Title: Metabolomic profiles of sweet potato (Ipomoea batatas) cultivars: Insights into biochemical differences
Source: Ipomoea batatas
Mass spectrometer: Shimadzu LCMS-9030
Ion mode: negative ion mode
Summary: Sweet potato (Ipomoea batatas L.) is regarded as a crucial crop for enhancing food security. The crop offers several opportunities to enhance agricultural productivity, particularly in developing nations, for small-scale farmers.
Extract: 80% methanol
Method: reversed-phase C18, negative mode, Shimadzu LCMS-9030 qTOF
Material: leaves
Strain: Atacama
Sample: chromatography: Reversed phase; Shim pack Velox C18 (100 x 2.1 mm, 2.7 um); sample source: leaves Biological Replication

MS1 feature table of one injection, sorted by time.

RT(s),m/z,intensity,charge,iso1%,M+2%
410,561.7084,1.1e3,-,-,-
411,869.3753,3.1e3,-,-,-
411,731.2650,2.7e3,1,38,-
411,463.2477,2.2e3,-,-,-
411,595.9497,1.9e3,-,-,-
411,595.0327,1.5e3,-,-,-
411,596.7152,1.3e3,-,-,-
411,348.2546,1.1e3,-,-,-
411,596.8957,2.3e3,-,-,-
411,596.4612,2.1e3,-,-,-
411,697.2179,1.9e3,-,-,-
411,595.6535,1.3e3,-,-,-
411,313.1658,1.1e3,-,-,-
411,580.8910,1.7e3,-,-,-
411,735.2086,1.3e3,-,-,-
411,581.1454,1.2e3,-,-,-
411,597.9538,1.1e3,-,-,-
411,580.9531,2.1e3,-,-,-
411,596.3722,1.4e3,-,-,-
411,598.0696,1.4e3,1,61,-
411,595.6040,1.1e3,-,-,-
411,579.9819,3.2e3,-,-,-
411,576.3320,1.9e3,-,-,-
411,597.4963,1.7e3,-,-,-
411,434.1840,1.1e3,-,-,-
412,581.4439,1.4e3,-,-,-
412,581.0733,1.3e3,-,-,-
412,581.2274,1.1e3,-,-,-
412,580.1971,3.1e3,-,-,-
412,595.2231,3.6e3,-,-,-
412,441.2535,2.9e3,1,27,-
412,767.3705,2.1e3,-,-,-
412,665.2822,1.8e3,-,-,-
412,580.2257,1.8e3,-,-,-
412,580.4340,1.6e3,-,-,-
412,870.3797,1.5e3,-,-,-
412,595.7505,1.2e3,-,-,-
412,596.2158,1.2e3,3,99,-
412,690.3571,2.6e3,-,-,-
412,595.8365,2.3e3,-,-,-
412,580.0432,2.0e3,-,-,-
412,654.3800,1.9e3,-,-,-
412,599.1418,1.3e3,-,-,-
413,597.1397,1.8e3,-,-,-
413,701.3885,4.0e3,1,27,-
413,579.1125,3.4e3,-,-,-
413,579.8113,2.4e3,-,-,-
413,595.8599,1.8e3,-,-,-
413,597.4450,1.8e3,-,-,-
413,579.0585,1.5e3,-,-,-
413,522.2750,1.1e3,-,-,-
413,648.2765,4.1e3,-,-,-
413,421.2279,4.0e3,1,28,-
413,771.3128,2.2e3,1,48,-
413,595.7376,1.8e3,-,-,-
413,595.0786,1.6e3,-,-,-
413,580.1531,4.3e3,-,-,-
413,595.8949,2.3e3,-,-,-
413,751.3534,1.6e3,-,-,-
413,581.0401,1.6e3,-,-,-
413,596.1131,1.5e3,-,-,-
413,579.8939,1.5e3,-,-,-
413,597.2071,1.2e3,-,-,-
413,596.1307,2.9e3,-,-,-
413,279.1688,1.8e3,-,-,-
413,581.9603,1.0e3,-,-,-
414,785.3287,2.7e3,1,46,23
414,579.8665,2.3e3,-,-,-
414,579.7970,1.7e3,-,-,-
414,605.2303,1.5e3,-,-,-
414,579.6966,1.2e3,3,70,-
414,660.2647,1.1e3,-,-,-
414,567.2859,2.6e3,1,38,-
414,583.2893,2.2e3,-,-,-
414,637.2483,1.9e3,-,-,-
414,395.2212,2.2e3,1,27,-
414,595.4684,1.2e3,-,-,-
414,556.3008,1.1e3,-,-,-
414,797.3291,1.1e3,-,-,-
414,679.3929,1.8e3,1,42,-
414,579.4598,1.6e3,-,-,-
414,632.3188,1.6e3,-,-,-
414,636.2625,1.5e3,-,-,-
414,579.9313,1.1e3,-,-,-
414,616.3028,1.0e3,-,-,-
415,595.9509,2.0e3,-,-,-
415,596.0033,1.9e3,-,-,-
415,573.2917,1.6e3,-,-,-
415,580.1704,1.7e3,-,-,-
415,595.1033,1.3e3,-,-,-
415,595.7427,1.3e3,-,-,-
415,715.3690,2.5e3,1,51,47
415,579.9852,1.7e3,-,-,-
415,864.3923,1.6e3,-,-,-
415,579.8477,1.7e3,-,-,-
415,580.4327,1.6e3,-,-,-
415,477.1674,1.4e3,-,-,-
415,578.2078,1.3e3,-,-,-
415,485.2792,2.1e3,-,-,-
415,596.1524,1.9e3,-,-,-
